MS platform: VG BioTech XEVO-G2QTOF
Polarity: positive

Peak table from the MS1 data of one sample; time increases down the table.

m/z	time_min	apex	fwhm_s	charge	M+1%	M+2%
728.170	3.11	7.6e2	2	-	-	-
543.636	3.11	5.5e2	4	2	46	-
713.163	3.11	4.6e2	3	-	-	-
708.185	3.11	5.1e2	1	-	-	-
1117.188	3.11	7.9e2	2	-	-	-
295.135	3.11	6.7e2	1	-	-	-
763.109	3.11	7.0e2	1	-	-	-
543.135	3.11	7.0e2	3	-	-	-
454.023	3.11	4.4e2	1	-	-	-
110.020	3.11	4.7e2	5	-	-	-
153.091	3.12	1.1e3	3	-	-	-
762.104	3.12	7.1e2	3	-	-	-
763.128	3.12	5.5e2	3	-	-	-
295.128	3.12	8.2e2	2	-	-	-
658.152	3.12	6.5e2	4	-	-	-
710.192	3.12	5.0e2	3	-	-	-
517.138	3.12	4.3e2	1	-	-	-
265.154	3.12	5.1e2	1	-	-	-
295.109	3.12	4.8e2	2	-	-	-
227.092	3.12	9.9e2	3	-	-	-
202.122	3.12	4.4e2	2	-	-	-
135.081	3.12	4.3e2	2	-	-	-
354.092	3.13	1.2e3	1	-	-	-
371.110	3.13	1.1e3	3	-	-	-
1116.196	3.13	7.7e2	2	-	-	-
251.141	3.13	5.4e2	4	-	-	-
427.157	3.13	5.1e2	2	-	-	-
200.128	3.15	8.5e2	2	-	-	-
517.130	3.15	5.6e2	2	-	-	-
221.118	3.15	8.9e2	3	1	14	-
611.162	3.15	6.4e2	1	-	-	-
354.089	3.15	5.7e2	1	-	-	-
225.146	3.15	5.0e2	2	-	-	-
218.155	3.15	4.4e2	2	-	-	-
225.149	3.16	7.2e2	2	-	-	-
777.261	3.16	5.7e2	1	-	-	-
684.234	3.16	5.0e2	2	-	-	-
179.031	3.16	4.7e2	1	-	-	-
239.128	3.16	8.2e2	3	-	-	-
666.228	3.16	6.4e2	3	-	-	-
